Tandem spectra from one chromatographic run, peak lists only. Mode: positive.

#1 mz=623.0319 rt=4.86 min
Very strong (50-100%): m/z 540.006 / 623.033
Strong (15-50%): m/z 393.970 / 413.976 / 415.972 / 455.986 / 475.995 / 477.989 / 558.016
Medium (4-15%): m/z 269.937 / 287.946 / 289.942 / 290.927 / 291.938 / 331.954 / 333.949 / 351.957 / 353.955 / 373.963 / 457.986 / 541.008 / 559.021

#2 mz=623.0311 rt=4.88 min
Very strong (50-100%): m/z 540.006 / 623.032
Strong (15-50%): m/z 393.969 / 413.977 / 455.986 / 475.993 / 477.989 / 558.016
Medium (4-15%): m/z 269.936 / 289.941 / 290.927 / 331.954 / 333.947 / 351.959 / 353.954 / 373.965 / 415.971 / 457.981 / 478.988 / 541.009 / 559.018

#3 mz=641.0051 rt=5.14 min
Very strong (50-100%): m/z 602.023
Strong (15-50%): m/z 601.954
Medium (4-15%): m/z 249.941 / 288.957 / 352.013 / 366.106 / 370.064 / 371.984 / 400.827 / 440.721 / 455.999 / 476.103 / 496.997 / 503.010 / 531.065 / 539.979 / 562.020 / 619.976 / 631.513

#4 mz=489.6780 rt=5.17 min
Very strong (50-100%): m/z 333.114 / 342.119
Strong (15-50%): m/z 328.104
Medium (4-15%): m/z 268.096 / 314.088 / 319.098 / 334.115 / 343.122

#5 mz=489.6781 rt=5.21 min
Very strong (50-100%): m/z 333.111 / 342.116
Strong (15-50%): m/z 328.100
Medium (4-15%): m/z 268.094 / 314.085 / 319.094 / 334.113 / 343.118 / 388.103 / 489.679

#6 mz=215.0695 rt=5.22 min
Very strong (50-100%): m/z 212.106
Strong (15-50%): m/z 133.932 / 162.092 / 184.111 / 190.089 / 200.106
Medium (4-15%): m/z 121.018 / 132.926 / 156.080 / 157.038 / 166.997 / 176.033 / 181.064 / 197.080 / 213.113

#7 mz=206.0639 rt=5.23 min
Very strong (50-100%): m/z 184.113
Strong (15-50%): m/z 129.073 / 159.028 / 197.111 / 202.021 / 204.074

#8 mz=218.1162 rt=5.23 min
Very strong (50-100%): m/z 184.110 / 212.107 / 218.117
Strong (15-50%): m/z 162.091 / 189.119 / 190.087 / 190.121
Medium (4-15%): m/z 97.992 / 116.007 / 121.057 / 144.073 / 146.062 / 148.070 / 155.099 / 156.083 / 156.953 / 163.025 / 172.102 / 174.063 / 188.081 / 188.116 / 191.092 / 200.103 / 205.925 / 206.928 / 213.109 / 214.932

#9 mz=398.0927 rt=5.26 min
Very strong (50-100%): m/z 276.089 / 334.096 / 336.121
Strong (15-50%): m/z 240.072 / 268.092 / 277.096 / 294.100 / 298.069 / 310.093 / 316.081 / 335.094 / 337.130 / 388.075
Medium (4-15%): m/z 115.958 / 121.032 / 224.944 / 258.075 / 278.088 / 280.060 / 281.095 / 286.108 / 292.083 / 296.114 / 299.086 / 311.943 / 317.088 / 318.076 / 338.123 / 344.082 / 346.097 / 352.099 / 360.080 / 370.056 / 373.956 / 378.086 / 393.971

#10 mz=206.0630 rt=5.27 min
Very strong (50-100%): m/z 102.993 / 114.931 / 181.042 / 184.915

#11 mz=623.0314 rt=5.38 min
Very strong (50-100%): m/z 540.006 / 623.032
Strong (15-50%): m/z 393.970 / 413.976 / 415.972 / 455.986 / 475.994 / 477.988 / 558.017
Medium (4-15%): m/z 269.936 / 287.946 / 289.942 / 290.930 / 291.939 / 311.945 / 329.954 / 331.953 / 333.949 / 351.958 / 352.944 / 353.955 / 373.964 / 391.974 / 395.965 / 411.981 / 457.984 / 478.988 / 541.010 / 559.017

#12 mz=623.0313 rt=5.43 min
Very strong (50-100%): m/z 540.005 / 623.031
Strong (15-50%): m/z 393.968 / 455.986 / 475.994 / 477.989 / 558.018
Medium (4-15%): m/z 287.946 / 289.942 / 291.939 / 331.952 / 333.948 / 351.958 / 353.953 / 373.963 / 413.976 / 415.971 / 457.983 / 478.985 / 541.010 / 559.022

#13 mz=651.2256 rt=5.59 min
Very strong (50-100%): m/z 336.123
Strong (15-50%): m/z 337.117
Medium (4-15%): m/z 305.926 / 338.121

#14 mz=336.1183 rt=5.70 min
Very strong (50-100%): m/z 336.121
Strong (15-50%): m/z 308.091
Medium (4-15%): m/z 184.098 / 266.130 / 273.168
Weak (0-4%): m/z 197.104 / 237.100 / 265.886 / 276.923

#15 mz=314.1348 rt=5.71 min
Very strong (50-100%): m/z 268.095
Strong (15-50%): m/z 269.099 / 286.108
Medium (4-15%): m/z 184.111 / 212.107 / 286.057 / 287.108

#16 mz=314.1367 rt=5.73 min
Very strong (50-100%): m/z 268.096
Strong (15-50%): m/z 212.106 / 269.099 / 286.108
Medium (4-15%): m/z 184.111 / 213.105 / 225.039

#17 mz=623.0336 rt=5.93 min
Very strong (50-100%): m/z 540.010 / 623.038
Strong (15-50%): m/z 393.973 / 455.990 / 475.997 / 477.992 / 558.021
Medium (4-15%): m/z 125.994 / 269.939 / 274.933 / 289.945 / 331.958 / 351.961 / 353.957 / 413.980 / 415.975 / 457.988 / 478.993 / 541.015

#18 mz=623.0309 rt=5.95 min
Very strong (50-100%): m/z 540.005 / 623.032
Strong (15-50%): m/z 393.967 / 455.984 / 475.992 / 477.986 / 558.016
Medium (4-15%): m/z 287.945 / 289.940 / 290.925 / 291.934 / 309.947 / 329.956 / 331.953 / 351.957 / 353.953 / 373.960 / 413.975 / 415.973 / 457.981 / 478.982 / 541.008

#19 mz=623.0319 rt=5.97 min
Very strong (50-100%): m/z 540.007 / 623.035
Strong (15-50%): m/z 393.970 / 415.973 / 455.989 / 475.995 / 477.991 / 558.018
Medium (4-15%): m/z 269.939 / 287.950 / 289.942 / 290.928 / 291.941 / 331.955 / 333.949 / 351.961 / 353.955 / 373.963 / 395.966 / 413.977 / 457.984 / 478.985 / 541.009 / 559.019

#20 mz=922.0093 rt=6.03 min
Very strong (50-100%): m/z 921.999
Medium (4-15%): m/z 143.082 / 236.156 / 288.959 / 510.823 / 587.707 / 597.243 / 617.992 / 623.975 / 714.963 / 788.992 / 790.018

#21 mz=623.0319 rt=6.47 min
Very strong (50-100%): m/z 540.006 / 623.032
Strong (15-50%): m/z 331.952 / 393.971 / 415.970 / 455.986 / 475.991 / 477.988 / 558.018
Medium (4-15%): m/z 125.992 / 269.937 / 287.947 / 289.942 / 351.958 / 352.946 / 353.953 / 373.964 / 413.975 / 457.979 / 541.007 / 559.018

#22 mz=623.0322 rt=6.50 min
Very strong (50-100%): m/z 540.006 / 623.033
Strong (15-50%): m/z 331.953 / 393.971 / 415.972 / 455.987 / 475.992 / 477.989 / 558.016
Medium (4-15%): m/z 125.992 / 204.973 / 287.948 / 289.941 / 290.927 / 291.938 / 329.958 / 349.962 / 351.959 / 353.952 / 395.965 / 413.976 / 457.980 / 541.011

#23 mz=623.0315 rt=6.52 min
Very strong (50-100%): m/z 540.006 / 623.033
Strong (15-50%): m/z 393.970 / 415.972 / 455.988 / 475.993 / 477.990 / 558.018
Medium (4-15%): m/z 125.992 / 247.931 / 287.947 / 289.943 / 290.927 / 291.937 / 292.924 / 309.949 / 329.958 / 331.952 / 333.948 / 351.959 / 353.958 / 391.972 / 395.961 / 413.976 / 457.982 / 478.989 / 541.008 / 559.023

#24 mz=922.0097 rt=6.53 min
Very strong (50-100%): m/z 922.014
Medium (4-15%): m/z 301.136 / 516.675 / 677.982 / 705.912 / 789.966

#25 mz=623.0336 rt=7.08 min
Very strong (50-100%): m/z 540.004 / 623.032
Strong (15-50%): m/z 393.968 / 413.975 / 455.986 / 475.991 / 477.989 / 558.015
Medium (4-15%): m/z 269.937 / 287.947 / 289.945 / 290.926 / 291.938 / 331.952 / 333.953 / 351.957 / 352.944 / 353.958 / 373.966 / 391.976 / 395.966 / 415.972 / 457.983 / 478.990 / 541.007 / 559.017

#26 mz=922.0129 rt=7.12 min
Very strong (50-100%): m/z 922.017
Medium (4-15%): m/z 205.036 / 304.193 / 335.770 / 348.998 / 377.701 / 389.025 / 556.996 / 586.310 / 677.951

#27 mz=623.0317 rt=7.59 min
Very strong (50-100%): m/z 540.006 / 623.031
Strong (15-50%): m/z 393.969 / 413.975 / 415.974 / 455.985 / 475.992 / 477.987 / 558.016
Medium (4-15%): m/z 125.993 / 269.936 / 287.948 / 289.943 / 331.950 / 333.942 / 351.957 / 353.955 / 373.964 / 395.965 / 457.985 / 478.988 / 541.010 / 559.021

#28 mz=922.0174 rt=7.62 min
Very strong (50-100%): m/z 922.018
Medium (4-15%): m/z 163.077 / 219.903 / 233.850 / 342.744 / 384.977 / 677.986 / 790.000

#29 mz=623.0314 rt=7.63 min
Very strong (50-100%): m/z 540.007 / 623.032
Strong (15-50%): m/z 393.969 / 413.974 / 415.973 / 455.986 / 475.993 / 477.988 / 558.017
Medium (4-15%): m/z 125.989 / 287.948 / 289.942 / 291.938 / 329.955 / 331.951 / 333.949 / 351.959 / 352.942 / 353.954 / 371.968 / 373.964 / 395.962 / 414.967 / 457.984 / 478.990 / 541.008 / 559.013

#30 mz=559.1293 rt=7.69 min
Very strong (50-100%): m/z 559.134
Medium (4-15%): m/z 184.874 / 185.879 / 190.900 / 200.956 / 223.065 / 225.040 / 225.063 / 226.041 / 246.088 / 270.004 / 285.006 / 286.009 / 302.048 / 491.723 / 499.110

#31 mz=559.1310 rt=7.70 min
Very strong (50-100%): m/z 559.133
Medium (4-15%): m/z 215.055 / 225.036 / 242.906 / 282.974 / 291.963 / 301.053 / 346.960 / 355.070 / 373.086 / 393.068
Weak (0-4%): m/z 159.113 / 185.887 / 226.875 / 287.903 / 299.066 / 300.803 / 301.211

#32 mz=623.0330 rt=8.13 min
Very strong (50-100%): m/z 540.005 / 623.031
Strong (15-50%): m/z 393.968 / 413.975 / 455.986 / 475.995 / 477.989 / 558.015
Medium (4-15%): m/z 125.992 / 269.936 / 287.947 / 289.943 / 290.928 / 329.957 / 331.953 / 333.951 / 351.958 / 353.956 / 373.964 / 395.967 / 415.969 / 457.982 / 478.984 / 541.006

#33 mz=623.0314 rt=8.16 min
Very strong (50-100%): m/z 540.006 / 623.033
Strong (15-50%): m/z 393.968 / 413.974 / 415.973 / 455.984 / 475.995 / 477.989 / 558.016
Medium (4-15%): m/z 125.992 / 204.974 / 245.937 / 287.948 / 289.942 / 290.928 / 291.938 / 331.954 / 333.948 / 349.960 / 351.957 / 395.971 / 411.978 / 457.979 / 478.989 / 541.009 / 602.022
Weak (0-4%): m/z 329.955

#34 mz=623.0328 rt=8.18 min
Very strong (50-100%): m/z 540.006 / 623.031
Strong (15-50%): m/z 393.969 / 413.976 / 415.972 / 455.987 / 475.992 / 477.988 / 558.018
Medium (4-15%): m/z 289.944 / 290.926 / 291.936 / 329.956 / 331.952 / 333.947 / 349.960 / 351.959 / 411.979 / 457.981 / 541.010

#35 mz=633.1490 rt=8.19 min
Very strong (50-100%): m/z 633.152
Medium (4-15%): m/z 152.154 / 209.027 / 223.063 / 224.058 / 225.046 / 227.044 / 284.821 / 285.005 / 288.001 / 299.044 / 299.069 / 301.065 / 302.060 / 322.078 / 355.065 / 356.059 / 357.072 / 375.079 / 431.091 / 469.374

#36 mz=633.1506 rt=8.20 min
Very strong (50-100%): m/z 633.148
Medium (4-15%): m/z 167.058 / 224.060 / 225.056 / 226.042 / 227.040 / 287.009 / 289.005 / 299.068 / 301.058 / 355.069 / 356.069 / 357.063 / 361.028
Weak (0-4%): m/z 123.029 / 162.910 / 189.010 / 197.077 / 204.987 / 249.991 / 266.997 / 285.002 / 333.096 / 431.099 / 496.338 / 531.971

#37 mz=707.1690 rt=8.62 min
Very strong (50-100%): m/z 707.167
Medium (4-15%): m/z 167.045 / 172.953 / 240.885 / 245.158 / 284.818 / 286.017 / 299.056 / 301.055 / 303.798 / 355.068 / 357.070 / 359.013 / 360.025 / 362.031 / 371.101
Weak (0-4%): m/z 193.027 / 268.991 / 300.077 / 361.997 / 493.046 / 607.382

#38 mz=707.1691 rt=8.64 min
Very strong (50-100%): m/z 707.169
Medium (4-15%): m/z 223.064 / 299.063 / 355.068 / 356.069 / 357.066 / 359.055
Weak (0-4%): m/z 151.040 / 167.053 / 200.858 / 201.057 / 224.062 / 225.042 / 262.827 / 268.003 / 284.817 / 285.010 / 287.011 / 300.026 / 300.065 / 300.810 / 301.060 / 302.063 / 303.025 / 304.015 / 358.069 / 359.032 / 360.032 / 361.028 / 362.023 / 371.103 / 373.101 / 374.101 / 437.196 / 447.711 / 518.445

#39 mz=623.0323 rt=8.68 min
Very strong (50-100%): m/z 540.006 / 623.032
Strong (15-50%): m/z 393.970 / 415.973 / 455.987 / 475.994 / 477.990 / 558.016
Medium (4-15%): m/z 125.991 / 247.931 / 269.935 / 289.944 / 290.927 / 291.941 / 311.949 / 331.954 / 351.956 / 353.956 / 373.965 / 413.978 / 457.984 / 478.985 / 541.004

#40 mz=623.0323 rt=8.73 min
Very strong (50-100%): m/z 540.006 / 623.030
Strong (15-50%): m/z 393.969 / 413.974 / 455.986 / 475.992 / 477.990 / 558.018
Medium (4-15%): m/z 125.991 / 269.937 / 287.946 / 289.941 / 290.926 / 291.938 / 309.947 / 329.956 / 331.951 / 351.957 / 352.946 / 373.961 / 395.964 / 415.972 / 416.961 / 457.981 / 478.992 / 541.008

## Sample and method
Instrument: Q Exactive
Material: standard mix
Run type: standard
Data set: Coral Organelles
